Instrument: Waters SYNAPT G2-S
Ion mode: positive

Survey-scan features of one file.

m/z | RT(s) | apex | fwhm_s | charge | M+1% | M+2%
876.522 | 768 | 2.6e2 | 9 | - | - | -
760.589 | 769 | 3.6e2 | 3 | - | - | -
762.537 | 769 | 3.3e2 | 9 | - | - | -
537.499 | 769 | 2.1e2 | 7 | - | - | -
928.535 | 769 | 4.8e2 | 9 | - | - | -
414.335 | 769 | 4.0e2 | 8 | - | - | -
628.780 | 769 | 3.7e2 | 10 | - | - | -
811.550 | 769 | 3.7e2 | 10 | - | - | -
310.318 | 769 | 3.6e2 | 7 | - | - | -
604.312 | 769 | 3.5e2 | 9 | - | - | -
395.324 | 769 | 2.7e2 | 8 | - | - | -
1020.386 | 769 | 2.6e2 | 8 | - | - | -
633.522 | 769 | 2.6e2 | 8 | - | - | -
343.322 | 769 | 2.1e2 | 10 | - | - | -
552.348 | 772 | 4.8e2 | 16 | - | - | -
187.150 | 772 | 4.4e2 | 8 | - | - | -
627.613 | 772 | 4.3e2 | 10 | - | - | -
929.753 | 772 | 4.3e2 | 13 | - | - | -
611.366 | 772 | 4.1e2 | 9 | - | - | -
576.581 | 772 | 4.1e2 | 22 | - | - | -
326.385 | 772 | 3.6e2 | 9 | - | - | -
603.604 | 772 | 3.4e2 | 10 | - | - | -
826.575 | 773 | 5.2e2 | 14 | - | - | -
452.405 | 773 | 5.1e2 | 8 | - | - | -
598.354 | 773 | 4.0e2 | 8 | - | - | -
171.153 | 773 | 3.7e2 | 10 | - | - | -
913.573 | 773 | 3.4e2 | 10 | - | - | -
883.715 | 773 | 3.0e2 | 10 | - | - | -
545.429 | 773 | 2.9e2 | 10 | - | - | -
628.943 | 773 | 2.8e2 | 7 | - | - | -
888.752 | 773 | 2.6e2 | 11 | - | - | -
628.983 | 773 | 2.3e2 | 7 | - | - | -
361.284 | 775 | 5.5e2 | 5 | - | - | -
629.507 | 775 | 5.2e2 | 9 | - | - | -
933.557 | 775 | 5.0e2 | 44 | - | - | -
927.727 | 775 | 3.6e2 | 8 | - | - | -
852.532 | 775 | 3.3e2 | 8 | - | - | -
109.104 | 775 | 2.6e2 | 9 | - | - | -
643.538 | 776 | 3.0e2 | 9 | - | - | -
908.571 | 776 | 2.8e2 | 5 | - | - | -
840.595 | 776 | 2.4e2 | 3 | - | - | -
912.755 | 776 | 2.2e2 | 6 | - | - | -
885.733 | 777 | 5.3e2 | 16 | - | - | -
628.889 | 777 | 4.4e2 | 13 | - | - | -
688.168 | 777 | 4.3e2 | 10 | - | - | -
621.347 | 777 | 3.8e2 | 10 | - | - | -
600.487 | 777 | 3.7e2 | 11 | - | - | -
656.575 | 777 | 2.5e2 | 9 | - | - | -
245.233 | 777 | 2.4e2 | 7 | - | - | -
797.549 | 777 | 5.5e2 | 27 | - | - | -
576.588 | 777 | 5.4e2 | 8 | - | - | -
413.335 | 777 | 4.7e2 | 7 | - | - | -
900.700 | 777 | 4.0e2 | 3 | - | - | -
773.603 | 777 | 3.5e2 | 9 | - | - | -
965.831 | 777 | 3.4e2 | 8 | - | - | -
871.581 | 777 | 2.9e2 | 12 | - | - | -
740.554 | 777 | 2.5e2 | 7 | - | - | -
749.537 | 777 | 2.3e2 | 3 | - | - | -
337.281 | 778 | 4.9e2 | 43 | - | - | -
926.708 | 778 | 4.0e2 | 9 | - | - | -
267.275 | 778 | 3.7e2 | 8 | - | - | -
577.497 | 778 | 2.6e2 | 12 | - | - | -
947.655 | 778 | 5.2e2 | 11 | - | - | -
928.743 | 778 | 4.6e2 | 11 | - | - | -
629.482 | 778 | 4.1e2 | 19 | - | - | -
325.219 | 778 | 3.6e2 | 13 | - | - | -
904.774 | 778 | 3.4e2 | 11 | - | - | -
479.386 | 778 | 3.3e2 | 11 | - | - | -
909.732 | 778 | 3.3e2 | 4 | - | - | -
589.532 | 778 | 5.3e2 | 18 | - | - | -
479.406 | 778 | 4.7e2 | 7 | - | - | -
628.732 | 778 | 4.7e2 | 4 | - | - | -
281.254 | 778 | 4.2e2 | 8 | - | - | -
816.580 | 778 | 3.6e2 | 12 | - | - | -
603.477 | 778 | 3.4e2 | 4 | - | - | -
634.467 | 778 | 3.4e2 | 12 | - | - | -
236.172 | 778 | 2.4e2 | 4 | - | - | -
203.185 | 779 | 5.5e2 | 32 | - | - | -
688.538 | 779 | 4.2e2 | 13 | 1 | 69 | -
613.494 | 779 | 3.8e2 | 25 | - | - | -
762.547 | 779 | 3.5e2 | 14 | - | - | -
265.258 | 779 | 3.1e2 | 13 | - | - | -
523.414 | 780 | 4.2e2 | 4 | - | - | -
656.523 | 780 | 3.0e2 | 15 | - | - | -
925.734 | 780 | 2.7e2 | 8 | - | - | -
95.088 | 780 | 2.2e2 | 7 | - | - | -
228.237 | 780 | 5.6e2 | 22 | - | - | -
764.657 | 780 | 5.5e2 | 13 | - | - | -
443.351 | 780 | 4.8e2 | 4 | - | - | -
789.501 | 780 | 4.8e2 | 12 | - | - | -
688.435 | 780 | 4.7e2 | 3 | - | - | -
872.763 | 780 | 4.4e2 | 2 | - | - | -
626.537 | 780 | 3.8e2 | 10 | - | - | -
853.592 | 780 | 3.6e2 | 3 | - | - | -
591.441 | 780 | 3.3e2 | 4 | - | - | -
523.483 | 780 | 3.0e2 | 3 | - | - | -
369.306 | 780 | 2.7e2 | 7 | - | - | -
937.769 | 780 | 2.5e2 | 5 | - | - | -
427.314 | 781 | 5.6e2 | 3 | - | - | -
547.413 | 781 | 4.3e2 | 9 | - | - | -
649.527 | 781 | 4.1e2 | 10 | - | - | -
883.730 | 781 | 3.9e2 | 11 | - | - | -
590.499 | 781 | 3.9e2 | 19 | - | - | -
945.808 | 781 | 3.8e2 | 23 | - | - | -
840.577 | 781 | 3.5e2 | 4 | - | - | -
501.387 | 781 | 3.4e2 | 10 | - | - | -
628.490 | 781 | 3.0e2 | 2 | - | - | -
616.513 | 781 | 3.0e2 | 4 | - | - | -
553.521 | 781 | 3.0e2 | 5 | - | - | -
310.320 | 781 | 2.9e2 | 3 | - | - | -
111.095 | 781 | 2.9e2 | 10 | - | - | -
628.445 | 781 | 2.8e2 | 7 | - | - | -
839.652 | 781 | 2.7e2 | 8 | - | - | -
817.591 | 781 | 2.6e2 | 7 | - | - | -
909.514 | 781 | 2.5e2 | 6 | - | - | -
617.526 | 781 | 5.5e2 | 38 | 1 | 37 | -
789.515 | 781 | 5.4e2 | 11 | - | - | -
531.418 | 781 | 4.8e2 | 38 | - | - | -
732.562 | 781 | 4.4e2 | 13 | - | - | -
606.492 | 781 | 4.0e2 | 13 | - | - | -
901.705 | 781 | 3.9e2 | 5 | - | - | -
603.515 | 781 | 3.8e2 | 8 | - | - | -
580.341 | 781 | 3.8e2 | 6 | - | - | -
710.609 | 781 | 3.4e2 | 24 | - | - | -
170.134 | 781 | 3.3e2 | 24 | - | - | -
347.324 | 781 | 3.1e2 | 3 | - | - | -
827.584 | 781 | 3.1e2 | 10 | - | - | -
399.259 | 781 | 2.7e2 | 10 | - | - | -
286.226 | 781 | 2.2e2 | 7 | - | - | -
696.592 | 781 | 4.5e2 | 29 | - | - | -
759.584 | 782 | 5.6e2 | 23 | - | - | -
629.499 | 782 | 5.3e2 | 4 | - | - | -
871.757 | 782 | 5.0e2 | 20 | - | - | -
287.243 | 782 | 5.0e2 | 15 | - | - | -
625.531 | 782 | 4.8e2 | 21 | - | - | -
329.324 | 782 | 4.2e2 | 8 | - | - | -
566.328 | 782 | 3.7e2 | 20 | - | - | -
625.379 | 782 | 3.6e2 | 9 | - | - | -
628.383 | 782 | 3.5e2 | 9 | 3 | 80 | -
591.546 | 782 | 2.9e2 | 9 | - | - | -
333.287 | 785 | 5.5e2 | 13 | - | - | -
151.101 | 785 | 4.9e2 | 24 | - | - | -
627.721 | 785 | 4.3e2 | 10 | - | - | -
628.474 | 785 | 3.6e2 | 22 | - | - | -
928.755 | 785 | 3.5e2 | 8 | - | - | -
550.443 | 785 | 2.4e2 | 7 | - | - | -
546.411 | 787 | 5.4e2 | 10 | - | - | -
809.606 | 787 | 5.3e2 | 17 | - | - | -
600.520 | 787 | 3.9e2 | 27 | - | - | -
403.369 | 787 | 3.2e2 | 12 | - | - | -
950.827 | 787 | 3.1e2 | 8 | - | - | -
834.623 | 787 | 2.5e2 | 10 | - | - | -
604.618 | 788 | 4.8e2 | 28 | - | - | -
637.392 | 788 | 4.4e2 | 16 | - | - | -
629.612 | 788 | 4.1e2 | 10 | - | - | -
929.549 | 789 | 4.5e2 | 37 | - | - | -
861.561 | 789 | 4.0e2 | 10 | - | - | -
495.407 | 789 | 3.9e2 | 10 | - | - | -
368.433 | 789 | 3.8e2 | 22 | - | - | -
286.344 | 789 | 3.5e2 | 10 | - | - | -
948.822 | 789 | 2.2e2 | 12 | - | - | -
629.344 | 790 | 3.1e2 | 11 | - | - | -
816.587 | 791 | 5.1e2 | 12 | - | - | -
627.485 | 791 | 4.0e2 | 7 | - | - | -
533.432 | 791 | 3.7e2 | 23 | - | - | -
628.427 | 791 | 3.1e2 | 13 | 3 | 117 | -
629.501 | 791 | 5.2e2 | 4 | - | - | -
909.743 | 791 | 4.5e2 | 3 | - | - | -
797.540 | 791 | 4.1e2 | 11 | - | - | -
628.792 | 791 | 4.0e2 | 11 | - | - | -
904.778 | 791 | 3.3e2 | 7 | - | - | -
852.516 | 791 | 2.5e2 | 4 | - | - | -
629.663 | 791 | 2.4e2 | 4 | - | - | -
929.736 | 791 | 5.0e2 | 7 | - | - | -
403.328 | 791 | 4.6e2 | 15 | - | - | -
521.345 | 791 | 4.6e2 | 5 | - | - | -
613.570 | 791 | 4.3e2 | 18 | - | - | -
136.065 | 791 | 2.7e2 | 5 | - | - | -
639.395 | 791 | 2.6e2 | 5 | - | - | -
549.426 | 791 | 2.6e2 | 6 | - | - | -
741.656 | 791 | 2.6e2 | 6 | - | - | -
501.389 | 791 | 2.2e2 | 5 | - | - | -
524.383 | 792 | 4.0e2 | 5 | - | - | -
801.612 | 792 | 3.6e2 | 18 | - | - | -
469.361 | 792 | 2.9e2 | 4 | - | - | -
502.384 | 793 | 3.1e2 | 13 | - | - | -
950.820 | 793 | 2.7e2 | 5 | - | - | -
457.364 | 794 | 5.3e2 | 13 | - | - | -
628.721 | 794 | 4.6e2 | 7 | - | - | -
133.089 | 794 | 4.2e2 | 10 | - | - | -
399.369 | 794 | 4.2e2 | 26 | - | - | -
479.384 | 794 | 4.1e2 | 32 | - | - | -
658.524 | 794 | 3.9e2 | 4 | - | - | -
361.338 | 794 | 3.9e2 | 4 | - | - | -
627.469 | 794 | 3.7e2 | 15 | - | - | -
603.605 | 794 | 3.7e2 | 6 | - | - | -
319.291 | 794 | 3.7e2 | 16 | - | - | -
750.532 | 794 | 3.6e2 | 8 | - | - | -
761.602 | 794 | 3.3e2 | 33 | - | - | -
850.577 | 794 | 5.5e2 | 13 | - | - | -
858.539 | 794 | 5.2e2 | 22 | - | - | -
616.546 | 794 | 4.4e2 | 12 | - | - | -
604.309 | 794 | 3.7e2 | 25 | - | - | -
888.760 | 794 | 3.6e2 | 6 | - | - | -
281.254 | 794 | 3.5e2 | 1 | - | - | -
642.531 | 794 | 2.8e2 | 5 | - | - | -
900.690 | 794 | 2.6e2 | 6 | - | - | -
920.771 | 794 | 2.5e2 | 9 | - | - | -
947.523 | 795 | 5.5e2 | 13 | - | - | -
369.362 | 795 | 5.5e2 | 14 | - | - | -
790.568 | 795 | 5.3e2 | 9 | - | - | -
614.499 | 795 | 5.3e2 | 4 | - | - | -
270.236 | 795 | 5.0e2 | 38 | - | - | -
451.373 | 795 | 4.6e2 | 10 | - | - | -
871.758 | 795 | 4.6e2 | 10 | - | - | -
385.302 | 795 | 4.3e2 | 11 | - | - | -
871.595 | 795 | 4.3e2 | 4 | - | - | -
584.340 | 795 | 4.1e2 | 14 | - | - | -
457.359 | 795 | 4.1e2 | 10 | - | - | -
343.237 | 795 | 4.1e2 | 23 | - | - | -
760.594 | 795 | 4.0e2 | 23 | - | - | -
343.319 | 795 | 3.9e2 | 6 | - | - | -
628.773 | 795 | 3.9e2 | 1 | - | - | -
946.806 | 795 | 3.8e2 | 15 | - | - | -
722.602 | 795 | 3.7e2 | 3 | - | - | -
573.500 | 795 | 3.6e2 | 12 | - | - | -
329.325 | 795 | 3.5e2 | 3 | - | - | -
514.387 | 795 | 3.4e2 | 10 | - | - | -
507.411 | 795 | 3.4e2 | 7 | - | - | -
910.738 | 795 | 3.2e2 | 20 | - | - | -
629.492 | 795 | 5.6e2 | 9 | - | - | -
869.742 | 795 | 5.5e2 | 20 | - | - | -
795.614 | 795 | 5.2e2 | 26 | - | - | -
580.545 | 795 | 5.2e2 | 7 | - | - | -
465.364 | 795 | 4.4e2 | 7 | - | - | -
111.095 | 795 | 3.9e2 | 7 | - | - | -
936.595 | 795 | 3.5e2 | 1 | - | - | -
951.555 | 795 | 3.4e2 | 18 | - | - | -
628.937 | 795 | 2.9e2 | 8 | - | - | -
934.577 | 795 | 2.9e2 | 8 | - | - | -
935.750 | 795 | 2.3e2 | 10 | - | - | -
787.604 | 795 | 5.2e2 | 10 | - | - | -
926.712 | 795 | 4.8e2 | 14 | - | - | -
629.351 | 795 | 4.3e2 | 13 | - | - | -
628.493 | 795 | 4.3e2 | 13 | 3 | 84 | -
883.722 | 795 | 4.3e2 | 8 | - | - | -
327.242 | 795 | 4.1e2 | 11 | - | - | -
905.782 | 795 | 2.6e2 | 10 | - | - | -
840.587 | 798 | 5.1e2 | 26 | - | - | -
372.356 | 798 | 4.7e2 | 8 | - | - | -
798.551 | 798 | 3.0e2 | 8 | - | - | -
762.542 | 798 | 2.9e2 | 18 | - | - | -
870.621 | 798 | 2.9e2 | 15 | - | - | -
811.553 | 798 | 2.9e2 | 9 | - | - | -
441.307 | 798 | 2.5e2 | 7 | - | - | -
793.699 | 799 | 4.3e2 | 7 | - | - | -
815.557 | 799 | 4.0e2 | 9 | - | - | -
696.598 | 802 | 5.5e2 | 15 | - | - | -
651.413 | 802 | 5.2e2 | 8 | - | - | -
953.762 | 802 | 3.6e2 | 14 | - | - | -
282.286 | 802 | 3.5e2 | 27 | - | - | -
565.361 | 802 | 3.8e2 | 12 | - | - | -
925.734 | 802 | 3.1e2 | 4 | - | - | -
797.610 | 802 | 2.8e2 | 9 | - | - | -
628.875 | 803 | 5.0e2 | 4 | - | - | -
768.671 | 803 | 4.6e2 | 12 | - | - | -
519.414 | 803 | 3.9e2 | 42 | - | - | -
908.557 | 803 | 3.6e2 | 4 | - | - | -
533.433 | 803 | 3.5e2 | 10 | - | - | -
277.223 | 803 | 2.7e2 | 6 | - | - | -
631.506 | 804 | 5.5e2 | 8 | - | - | -
907.541 | 804 | 5.3e2 | 14 | - | - | -
595.349 | 804 | 4.9e2 | 6 | - | - | -
875.522 | 804 | 4.8e2 | 36 | - | - | -
341.273 | 804 | 3.8e2 | 24 | - | - | -
483.378 | 804 | 3.7e2 | 11 | - | - | -
851.733 | 804 | 3.4e2 | 8 | - | - | -
926.733 | 804 | 2.9e2 | 10 | - | - | -
631.300 | 804 | 2.9e2 | 8 | - | - | -
592.514 | 804 | 2.7e2 | 11 | - | - | -
633.520 | 804 | 2.6e2 | 5 | - | - | -
750.637 | 804 | 2.1e2 | 5 | - | - | -
628.816 | 804 | 3.2e2 | 17 | - | - | -
901.746 | 804 | 2.8e2 | 13 | - | - | -
427.350 | 804 | 2.7e2 | 12 | - | - | -
948.814 | 805 | 3.0e2 | 12 | - | - | -
413.301 | 805 | 2.9e2 | 5 | - | - | -
343.267 | 805 | 2.9e2 | 6 | - | - | -
871.750 | 805 | 2.9e2 | 5 | - | - | -
968.749 | 805 | 2.7e2 | 4 | - | - | -
195.128 | 805 | 2.7e2 | 13 | - | - | -
645.481 | 805 | 2.7e2 | 5 | - | - | -
886.736 | 805 | 2.5e2 | 8 | - | - | -
936.770 | 805 | 2.2e2 | 4 | - | - | -
664.472 | 805 | 2.1e2 | 8 | - | - | -
740.654 | 805 | 5.6e2 | 18 | - | - | -
576.515 | 805 | 5.2e2 | 8 | - | - | -
929.761 | 805 | 4.8e2 | 29 | - | - | -
747.583 | 805 | 4.3e2 | 8 | - | - | -
613.492 | 805 | 3.8e2 | 9 | - | - | -
816.575 | 805 | 3.8e2 | 17 | - | - | -
781.577 | 805 | 3.5e2 | 12 | - | - | -
785.615 | 805 | 2.6e2 | 6 | - | - | -
325.226 | 807 | 3.9e2 | 6 | - | - | -
772.631 | 807 | 3.8e2 | 15 | - | - | -
495.403 | 807 | 2.5e2 | 8 | - | - | -
716.569 | 807 | 2.4e2 | 12 | - | - | -
441.331 | 807 | 5.5e2 | 15 | - | - | -
584.485 | 807 | 5.1e2 | 8 | - | - | -
858.551 | 807 | 4.9e2 | 13 | - | - | -
361.286 | 807 | 4.9e2 | 13 | - | - | -
826.576 | 807 | 4.6e2 | 10 | - | - | -
613.571 | 807 | 4.5e2 | 12 | - | - | -
952.560 | 807 | 3.8e2 | 13 | - | - | -
170.133 | 807 | 3.7e2 | 25 | - | - | -
466.419 | 807 | 3.6e2 | 6 | - | - | -
576.582 | 807 | 3.5e2 | 15 | - | - | -
722.610 | 807 | 3.3e2 | 30 | - | - | -
531.422 | 807 | 3.1e2 | 11 | - | - | -
616.511 | 807 | 3.0e2 | 8 | - | - | -
151.100 | 807 | 3.0e2 | 13 | - | - | -
449.391 | 807 | 2.7e2 | 6 | - | - | -
641.527 | 807 | 2.4e2 | 8 | - | - | -
817.639 | 807 | 2.1e2 | 5 | - | - | -
338.350 | 808 | 4.1e2 | 31 | - | - | -
869.741 | 808 | 3.3e2 | 5 | - | - | -
787.588 | 808 | 3.0e2 | 8 | - | - | -
872.754 | 808 | 2.4e2 | 10 | - | - | -
932.807 | 808 | 2.0e2 | 11 | - | - | -
203.184 | 809 | 3.7e2 | 19 | - | - | -
796.616 | 809 | 3.0e2 | 8 | - | - | -
925.735 | 809 | 2.7e2 | 12 | - | - | -
813.518 | 809 | 2.6e2 | 16 | - | - | -
890.593 | 809 | 2.1e2 | 7 | - | - | -
616.551 | 810 | 4.0e2 | 7 | - | - | -
835.655 | 810 | 2.9e2 | 14 | - | - | -
929.770 | 812 | 4.4e2 | 14 | - | - | -
947.820 | 812 | 3.8e2 | 8 | - | - | -
845.554 | 812 | 3.8e2 | 9 | - | - | -
928.718 | 812 | 3.0e2 | 17 | - | - | -
870.741 | 812 | 2.9e2 | 23 | - | - | -
329.325 | 812 | 2.8e2 | 5 | - | - | -
903.539 | 812 | 2.5e2 | 10 | - | - | -
424.374 | 812 | 2.4e2 | 10 | - | - | -
345.252 | 812 | 2.4e2 | 15 | - | - | -
425.380 | 812 | 2.2e2 | 9 | - | - | -
591.507 | 813 | 5.5e2 | 6 | - | - | -
809.601 | 813 | 3.6e2 | 17 | - | - | -
590.496 | 813 | 3.2e2 | 10 | - | - | -
798.552 | 813 | 2.9e2 | 7 | - | - | -
901.735 | 813 | 2.6e2 | 7 | - | - | -
723.510 | 813 | 2.6e2 | 14 | - | - | -
628.476 | 813 | 2.4e2 | 9 | - | - | -
628.358 | 813 | 2.2e2 | 16 | - | - | -
918.753 | 813 | 2.2e2 | 11 | - | - | -
861.558 | 814 | 5.3e2 | 39 | - | - | -
656.573 | 814 | 3.3e2 | 14 | - | - | -
761.609 | 814 | 3.1e2 | 23 | - | - | -
344.307 | 814 | 2.8e2 | 6 | - | - | -
696.592 | 814 | 2.7e2 | 5 | - | - | -
310.318 | 814 | 2.3e2 | 10 | - | - | -
964.820 | 815 | 5.3e2 | 12 | - | - | -
887.750 | 815 | 4.7e2 | 52 | - | - | -
482.414 | 815 | 4.5e2 | 18 | - | - | -
663.465 | 815 | 4.5e2 | 22 | - | - | -
510.447 | 815 | 4.2e2 | 8 | - | - | -
870.623 | 815 | 3.1e2 | 7 | - | - | -
768.674 | 816 | 5.1e2 | 14 | - | - | -
928.534 | 816 | 5.0e2 | 19 | - | - | -
407.348 | 816 | 4.2e2 | 6 | - | - | -
649.320 | 816 | 3.0e2 | 4 | - | - | -
453.365 | 816 | 2.8e2 | 10 | - | - | -
943.718 | 816 | 2.1e2 | 10 | - | - | -
816.599 | 816 | 1.9e2 | 7 | - | - | -
759.580 | 818 | 4.9e2 | 24 | - | - | -
628.495 | 818 | 4.8e2 | 6 | - | - | -
615.503 | 818 | 4.4e2 | 9 | - | - | -
914.602 | 818 | 3.9e2 | 17 | - | - | -
400.388 | 818 | 3.0e2 | 10 | - | - | -
439.391 | 818 | 2.6e2 | 7 | - | - | -
513.384 | 818 | 5.3e2 | 13 | - | - | -
649.529 | 818 | 4.8e2 | 23 | - | - | -
523.482 | 818 | 3.4e2 | 15 | - | - | -
869.731 | 818 | 2.7e2 | 9 | - | - | -
698.607 | 818 | 1.9e2 | 6 | - | - | -
605.489 | 819 | 4.5e2 | 22 | - | - | -
813.610 | 819 | 2.8e2 | 8 | - | - | -
598.505 | 820 | 5.0e2 | 8 | - | - | -
612.370 | 820 | 4.7e2 | 4 | - | - | -
602.599 | 820 | 4.3e2 | 26 | - | - | -
788.522 | 820 | 3.4e2 | 3 | - | - | -
399.368 | 820 | 3.3e2 | 13 | - | - | -
886.739 | 820 | 2.8e2 | 7 | - | - | -
712.621 | 820 | 2.7e2 | 9 | - | - | -
118.044 | 820 | 2.4e2 | 4 | - | - | -
319.293 | 820 | 2.0e2 | 13 | - | - | -
909.727 | 821 | 5.5e2 | 18 | - | - | -
933.572 | 821 | 5.0e2 | 5 | - | - | -
531.415 | 821 | 3.7e2 | 14 | - | - | -
513.376 | 821 | 3.0e2 | 7 | - | - | -
